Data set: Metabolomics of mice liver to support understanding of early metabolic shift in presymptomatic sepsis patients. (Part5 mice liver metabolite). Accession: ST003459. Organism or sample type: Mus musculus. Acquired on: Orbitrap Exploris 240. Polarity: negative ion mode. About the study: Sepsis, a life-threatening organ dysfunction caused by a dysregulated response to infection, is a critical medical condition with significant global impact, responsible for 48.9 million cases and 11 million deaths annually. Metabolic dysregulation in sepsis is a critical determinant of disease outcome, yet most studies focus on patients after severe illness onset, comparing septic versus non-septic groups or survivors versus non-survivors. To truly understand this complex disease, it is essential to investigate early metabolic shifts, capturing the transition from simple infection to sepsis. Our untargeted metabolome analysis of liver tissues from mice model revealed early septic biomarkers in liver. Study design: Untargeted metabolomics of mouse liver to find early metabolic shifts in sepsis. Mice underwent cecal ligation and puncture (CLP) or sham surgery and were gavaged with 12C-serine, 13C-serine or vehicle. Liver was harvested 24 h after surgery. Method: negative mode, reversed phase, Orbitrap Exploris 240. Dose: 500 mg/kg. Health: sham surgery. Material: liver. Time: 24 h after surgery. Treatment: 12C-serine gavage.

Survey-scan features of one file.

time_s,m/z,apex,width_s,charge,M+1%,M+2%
401,345.096,9.8e4,3,-,-,-
401,401.071,9.2e4,3,-,-,-
401,456.081,9.2e4,3,-,-,-
401,384.099,8.4e4,2,-,-,-
401,376.070,8.3e4,2,-,-,-
401,411.083,8.0e4,3,-,-,-
401,670.312,7.8e4,3,-,-,-
401,638.280,7.7e4,3,-,-,-
401,371.040,7.3e4,3,-,-,-
401,619.307,7.2e4,3,-,-,-
401,364.188,6.3e4,7,-,-,-
402,487.109,1.0e5,3,-,-,-
402,409.091,7.1e4,3,-,-,-
402,472.174,1.6e5,3,-,-,-
402,759.405,1.2e5,3,-,-,-
402,366.180,1.0e5,3,-,-,-
402,393.199,8.7e4,3,-,-,-
402,440.035,8.6e4,3,-,-,-
402,657.845,7.6e4,3,-,-,-
402,286.177,7.1e4,3,-,-,-
402,503.179,6.9e4,3,-,-,-
402,723.315,4.4e4,3,-,-,-
402,389.186,4.3e4,5,-,-,-
403,513.254,1.5e5,3,-,-,-
403,271.929,5.8e4,44,-,-,-
403,841.449,4.3e4,3,-,-,-
404,529.213,1.2e5,3,-,-,-
404,415.220,9.1e4,3,-,-,-
404,131.071,7.2e4,3,-,-,-
404,406.235,7.2e4,5,-,-,-
404,405.251,5.0e4,3,-,-,-
404,478.214,4.1e4,3,-,-,-
404,371.230,1.2e5,3,-,-,-
404,350.172,1.1e5,3,-,-,-
404,121.029,8.8e4,4,-,-,-
404,332.165,8.2e4,6,-,-,-
404,753.882,8.1e4,3,2,62,-
404,646.848,7.0e4,3,-,-,-
404,225.008,7.0e4,6,-,-,-
404,341.935,4.8e4,5,-,-,-
404,573.326,3.8e4,3,-,-,-
405,718.362,2.6e5,3,2,73,-
405,452.238,1.0e5,3,-,-,-
405,92.920,9.2e4,77,-,-,-
405,207.012,9.2e4,3,-,-,-
405,401.241,8.8e4,3,-,-,-
405,374.222,8.2e4,3,-,-,-
405,334.177,7.3e4,4,-,-,-
405,384.250,7.0e4,3,-,-,-
405,879.448,6.0e4,3,2,106,-
405,641.313,5.1e4,3,-,-,-
405,158.082,4.4e4,8,-,-,-
405,414.180,4.4e4,3,-,-,-
406,614.331,9.3e4,3,-,-,-
406,335.023,8.1e4,3,-,-,-
406,784.440,7.5e4,3,-,-,-
406,659.362,6.0e4,3,-,-,-
406,320.162,6.0e4,3,-,-,-
406,391.149,2.4e5,3,-,-,-
406,822.484,2.4e5,3,2,95,-
406,345.143,1.4e5,3,-,-,-
406,307.130,1.4e5,3,-,-,-
406,377.081,1.3e5,3,-,-,-
406,367.052,1.2e5,3,-,-,-
406,360.193,1.1e5,5,-,-,-
406,413.131,8.9e4,4,-,-,-
406,403.028,8.6e4,3,-,-,-
406,372.214,7.2e4,3,-,-,-
406,420.083,5.8e4,3,-,-,-
406,624.373,4.9e4,3,-,-,-
406,691.301,4.5e4,3,-,-,-
406,362.133,4.5e4,3,-,-,-
407,333.008,1.1e5,3,-,-,-
407,159.066,9.8e4,5,-,-,-
407,472.242,9.4e4,3,-,-,-
407,677.425,6.3e4,3,-,-,-
407,115.076,6.0e4,4,-,-,-
407,903.471,5.8e4,3,-,-,-
407,735.417,4.6e4,5,-,-,-
407,670.310,3.8e4,3,2,63,-
408,469.190,1.6e5,3,-,-,-
408,433.213,1.3e5,3,-,-,-
408,496.209,1.2e5,2,-,-,-
408,492.196,8.4e4,5,-,-,-
408,479.218,7.6e4,3,-,-,-
408,766.413,6.8e4,3,-,-,-
408,321.095,6.3e4,3,-,-,-
408,471.186,5.3e4,3,-,-,-
408,805.926,3.8e4,3,-,-,-
408,462.257,2.2e5,3,1,25,-
408,445.267,2.2e5,3,-,-,-
408,399.261,1.8e5,3,1,24,-
408,437.235,9.7e4,3,-,-,-
408,486.294,8.3e4,3,-,-,-
408,638.313,7.5e4,3,-,-,-
408,458.244,7.5e4,3,-,-,-
408,304.130,7.2e4,3,-,-,-
408,390.171,6.6e4,3,-,-,-
408,962.973,5.2e4,3,-,-,-
408,179.035,3.8e4,3,-,-,-
409,845.453,1.9e5,3,2,81,-
409,392.219,1.4e5,3,-,-,-
409,293.115,1.4e5,3,-,-,-
409,364.201,1.2e5,3,-,-,-
409,362.175,1.1e5,3,-,-,-
409,600.287,6.5e4,3,-,-,-
409,626.770,5.7e4,3,-,-,-
409,461.090,5.4e4,3,-,-,-
409,522.270,4.8e4,3,-,-,-
409,476.168,4.5e4,3,-,-,-
410,503.251,9.9e4,3,-,-,-
410,606.388,8.9e4,3,-,-,-
410,271.065,5.9e4,3,-,-,-
410,837.456,5.0e4,3,2,104,-
410,852.461,1.3e5,3,2,69,-
410,330.204,1.1e5,3,-,-,-
410,439.235,1.1e5,3,-,-,-
410,428.201,9.6e4,3,-,-,-
410,592.372,9.3e4,2,-,-,-
410,402.021,7.9e4,5,-,-,-
410,796.371,7.7e4,3,1,43,-
410,545.226,7.0e4,3,-,-,-
410,377.041,6.1e4,3,-,-,-
410,331.036,5.8e4,3,-,-,-
410,435.056,4.6e4,3,-,-,-
410,648.254,3.9e4,3,-,-,-
410,286.038,3.9e4,4,-,-,-
411,391.149,2.4e5,5,-,-,-
411,629.803,2.2e5,3,2,67,-
411,300.193,2.0e5,3,1,14,-
411,499.239,1.6e5,3,-,-,-
411,345.143,1.5e5,4,-,-,-
411,230.140,1.4e5,3,-,-,-
411,377.081,1.3e5,5,1,18,44
411,414.046,1.3e5,5,-,-,-
411,413.131,9.6e4,5,-,-,-
411,421.223,8.6e4,3,-,-,-
411,654.236,8.5e4,3,-,-,-
411,385.246,7.5e4,3,-,-,-
411,313.132,7.1e4,3,-,-,-
411,236.979,7.0e4,4,-,-,-
411,247.119,6.4e4,3,-,-,-
411,418.084,5.8e4,4,-,-,-
411,663.409,5.7e4,2,-,-,-
411,448.242,5.7e4,2,-,-,-
411,445.068,5.6e4,4,-,-,-
411,404.017,5.2e4,5,-,-,-
411,406.084,4.9e4,3,-,-,-
412,372.214,5.6e4,3,-,-,-
412,662.790,4.3e4,3,-,-,-
412,584.292,2.2e5,3,1,21,-
412,506.275,1.3e5,3,-,-,-
412,344.219,1.2e5,3,-,-,-
412,429.236,9.8e4,3,-,-,-
412,318.146,9.1e4,3,-,-,-
412,533.294,7.9e4,3,-,-,-
412,516.304,7.9e4,3,-,-,-
412,512.320,7.9e4,3,-,-,-
412,470.299,7.9e4,3,-,-,-
412,405.214,5.9e4,4,-,-,-
412,529.282,5.5e4,2,-,-,-
412,364.151,4.6e4,3,-,-,-
413,739.845,1.2e5,3,2,97,-
413,401.219,1.1e5,3,-,-,-
413,662.374,1.1e5,3,2,82,-
413,785.387,1.1e5,3,-,-,-
413,443.251,6.7e4,3,-,-,-
413,871.971,5.3e4,3,-,-,-
413,347.135,4.3e4,3,-,-,-
414,243.135,2.3e5,3,-,-,-
414,555.265,2.3e5,3,1,21,-
414,362.208,1.9e5,3,-,-,-
414,595.219,1.5e5,3,-,-,-
414,371.230,1.4e5,4,1,22,-
414,477.249,1.4e5,3,1,36,-
414,393.190,1.2e5,2,1,35,-
414,487.278,9.8e4,3,-,-,-
414,420.210,9.7e4,3,-,-,-
414,279.112,8.8e4,3,-,-,-
414,521.298,8.0e4,2,-,-,-
414,350.151,7.2e4,3,-,-,-
414,504.267,6.9e4,3,-,-,-
414,441.272,6.3e4,3,-,-,-
414,485.222,6.0e4,5,-,-,-
414,476.201,5.3e4,3,-,-,-
414,787.396,4.6e4,3,-,-,-
414,84.991,4.3e4,102,-,-,-
414,357.128,2.3e5,3,1,15,-
414,910.414,1.8e5,5,1,46,17
414,428.201,1.0e5,5,-,-,-
414,198.113,8.2e4,3,-,-,-
414,401.241,6.7e4,5,-,-,-
414,351.018,3.7e4,3,-,-,-
415,516.286,2.5e5,3,-,-,-
415,456.063,2.1e5,3,-,-,-
415,446.034,1.0e5,3,-,-,-
415,568.261,7.3e4,3,-,-,-
415,515.233,5.0e4,6,-,-,-
415,626.355,4.0e4,5,-,-,-
416,430.160,1.6e5,3,-,-,-
416,474.189,1.1e5,3,-,-,-
416,461.089,8.4e4,3,-,-,-
416,414.186,6.5e4,3,-,-,-
416,454.217,1.4e5,3,-,-,-
416,321.044,8.2e4,3,-,-,-
416,729.434,7.4e4,3,-,-,-
416,860.487,6.9e4,3,2,70,-
416,511.238,6.2e4,3,-,-,-
416,529.250,5.5e4,5,-,-,-
416,376.201,4.3e4,3,-,-,-
416,486.257,4.0e4,3,-,-,-
417,330.204,2.7e5,5,1,14,-
417,274.166,1.6e5,3,-,-,-
417,528.287,1.4e5,3,1,35,-
417,433.246,1.3e5,3,-,-,-
417,406.198,1.2e5,3,1,23,-
417,406.235,8.7e4,7,1,27,-
417,888.004,7.3e4,3,2,103,-
417,747.354,7.1e4,3,-,-,-
417,547.238,6.0e4,3,-,-,-
417,444.196,5.9e4,5,-,-,-
417,340.188,5.5e4,4,-,-,-
417,131.071,5.2e4,9,-,-,-
417,806.950,4.8e4,3,2,122,-
418,202.108,2.2e5,3,-,-,-
418,384.175,1.8e5,3,-,-,-
418,201.113,1.0e5,3,-,-,-
418,333.178,8.7e4,3,-,-,-
418,653.800,8.5e4,3,-,-,-
418,316.187,8.3e4,3,-,-,-
418,270.182,6.8e4,3,-,-,-
418,306.159,6.8e4,3,-,-,-
418,514.325,6.4e4,3,-,-,-
418,225.161,5.8e4,3,-,-,-
418,487.306,5.2e4,3,-,-,-
418,112.988,5.2e4,4,-,-,-
418,715.400,4.7e4,3,-,-,-
418,565.322,4.6e4,4,-,-,-
418,392.168,1.8e5,3,-,-,-
418,429.236,1.2e5,3,1,27,-
418,378.203,1.2e5,3,-,-,-
418,527.270,1.0e5,4,-,-,-
418,372.214,9.3e4,6,1,18,-
418,349.002,8.9e4,3,-,-,-
418,433.191,8.0e4,3,-,-,-
418,506.162,7.0e4,3,-,-,-
418,449.254,6.4e4,3,-,-,-
418,380.162,6.1e4,3,-,-,-
418,471.203,5.7e4,3,-,-,-
418,497.334,5.2e4,3,-,-,-
418,243.026,4.4e4,3,-,-,-
419,348.193,2.2e5,3,1,22,-
419,364.188,1.4e5,3,-,-,-
419,213.113,1.2e5,3,-,-,-
419,245.096,1.1e5,3,-,-,-
419,236.093,1.0e5,3,-,-,-
419,458.212,9.9e4,3,-,-,-
419,549.218,9.3e4,3,-,-,-
419,435.225,8.7e4,3,-,-,-
419,558.315,7.6e4,3,-,-,-
419,626.302,6.9e4,3,-,-,-
419,459.283,6.8e4,3,-,-,-
419,548.287,6.7e4,3,-,-,-
419,380.196,4.5e4,3,-,-,-
419,476.273,4.1e4,3,-,-,-
419,205.035,3.7e4,21,-,-,-
420,318.192,1.4e5,3,-,-,-
420,334.177,1.2e5,3,-,-,-
420,413.277,9.0e4,4,1,23,-
420,303.135,8.8e4,3,-,-,-
420,540.304,8.5e4,3,1,35,-
420,462.186,5.6e4,3,-,-,-
420,405.235,4.2e4,3,-,-,-
420,456.233,1.8e5,3,1,20,-
420,127.076,1.2e5,4,-,-,-
420,726.404,1.0e5,3,-,-,-
420,199.043,1.0e5,3,-,-,-
420,350.151,8.4e4,3,-,-,-
420,196.025,7.4e4,3,-,-,-
420,378.217,7.2e4,3,-,-,-
420,103.040,6.6e4,5,-,-,-
420,598.307,6.3e4,3,-,-,-
420,163.040,5.9e4,3,-,-,-
420,543.260,4.5e4,3,-,-,-
420,484.315,3.8e4,3,-,-,-
421,415.235,2.6e5,3,-,-,-
421,244.985,2.1e5,5,-,-,-
421,468.283,1.1e5,3,-,-,-
421,180.989,1.0e5,4,-,-,-
421,529.228,7.5e4,3,-,-,-
421,111.082,5.4e4,3,-,-,-
421,500.309,4.7e4,3,-,-,-
421,189.077,4.6e4,3,-,-,-
421,614.303,4.2e4,3,-,-,-
422,137.024,1.0e5,3,-,-,-
422,629.362,4.3e4,3,-,-,-
422,537.236,4.1e4,3,-,-,-
422,606.399,7.0e4,3,-,-,-
422,439.293,5.0e4,5,-,-,-
422,241.054,4.8e4,3,-,-,-
422,243.124,4.5e4,5,-,-,-
423,670.360,1.6e5,3,1,39,-
423,798.419,6.0e4,2,-,-,-
423,146.966,4.4e4,21,-,-,-
423,334.036,3.8e4,3,-,-,-
424,563.234,1.9e5,3,-,-,-
424,557.330,1.7e5,3,-,-,-
424,624.323,1.7e5,3,-,-,-
424,546.307,1.2e5,2,1,25,-
424,449.241,1.1e5,3,-,-,-
424,485.217,1.1e5,3,-,-,-
424,573.326,9.5e4,2,-,-,-
424,556.335,8.7e4,3,-,-,-
424,376.224,7.5e4,7,-,-,-
424,512.236,7.2e4,4,-,-,-
424,510.331,6.7e4,3,-,-,-
424,157.087,6.2e4,4,-,-,-
424,101.981,5.7e4,72,-,-,-
424,490.268,1.3e5,3,-,-,-
424,364.188,9.8e4,3,-,-,-
424,493.267,8.1e4,4,1,25,-
424,182.989,6.9e4,8,-,-,-
424,487.306,6.4e4,3,-,-,-
424,514.325,6.1e4,3,-,-,-
424,497.335,5.9e4,3,-,-,-
424,565.322,5.4e4,3,-,-,-
424,102.934,4.3e4,5,-,-,-
424,217.108,4.2e4,4,-,-,-
425,561.254,1.4e5,5,1,29,-
425,410.189,1.4e5,5,1,18,40
425,437.207,1.0e5,5,1,24,-
425,463.220,9.4e4,3,-,-,-
425,285.080,6.7e4,3,-,-,-
425,392.183,6.1e4,3,-,-,-
425,433.195,5.3e4,3,-,-,-
425,447.261,4.6e4,3,-,-,-
425,461.243,4.2e4,2,-,-,-
425,134.988,4.1e4,7,-,-,-
425,294.982,4.1e4,3,-,-,-
425,405.214,3.8e4,3,-,-,-
426,668.218,2.1e5,3,-,-,-
426,230.986,1.0e5,3,-,-,-
426,483.238,7.9e4,4,-,-,-
426,255.087,7.8e4,3,-,-,-
426,754.403,6.5e4,3,-,-,-
426,510.257,6.4e4,5,1,25,-
426,853.420,5.7e4,3,2,100,-
426,287.056,3.9e4,3,-,-,-
426,227.093,2.7e5,3,1,15,-
426,261.134,2.6e5,3,-,-,-
426,119.908,5.4e4,21,-,-,-
426,171.947,4.2e4,12,-,-,-
427,471.265,2.8e5,3,1,23,-
427,585.258,1.0e5,3,-,-,-
427,234.924,6.3e4,17,-,-,-
427,143.935,5.9e4,15,-,-,-
427,102.934,4.9e4,4,-,-,-
428,253.919,9.7e4,13,-,-,-
428,488.252,7.7e4,5,-,-,-
428,408.195,7.4e4,5,-,-,-
428,751.397,6.6e4,3,-,-,-
428,962.008,5.9e4,3,2,132,-
428,147.939,3.8e4,46,-,-,-
428,303.138,7.0e4,3,-,-,-
428,541.286,6.3e4,3,-,-,-
429,443.288,6.2e4,3,-,-,-
429,213.015,5.4e4,4,-,-,-
429,352.978,4.0e4,3,-,-,-
430,372.214,2.9e5,3,1,19,-
430,486.207,1.2e5,3,-,-,-
430,419.251,2.9e5,3,-,-,-
430,552.213,2.1e5,3,1,37,-
430,666.207,1.9e5,3,1,30,-
430,588.190,1.6e5,3,1,32,32
430,498.330,1.1e5,3,-,-,-
430,598.219,1.0e5,3,-,-,-
430,394.229,8.9e4,3,-,-,-
430,343.140,4.8e4,3,-,-,-
430,257.151,4.3e4,2,-,-,-
430,219.951,4.1e4,32,-,-,-
431,376.224,1.9e5,3,-,-,-
431,615.209,1.2e5,3,-,-,-
431,415.237,9.5e4,3,-,-,-
431,485.223,9.4e4,3,-,-,-
431,490.217,7.4e4,3,-,-,-
431,151.113,6.9e4,3,-,-,-
431,195.103,6.4e4,4,-,-,-
431,407.206,5.8e4,3,-,-,-
431,800.435,5.4e4,3,-,-,-
431,611.197,5.2e4,3,-,-,-
431,371.230,4.5e4,3,-,-,-
431,219.066,4.0e4,2,-,-,-
432,582.276,1.2e5,3,1,24,15
432,514.288,1.1e5,3,-,-,-
432,504.260,9.7e4,3,-,-,-
432,531.279,6.3e4,3,-,-,-
432,398.191,5.5e4,3,-,-,-
432,159.916,8.7e4,20,-,-,-
432,529.228,7.2e4,2,-,-,-
434,575.270,4.1e4,3,-,-,-
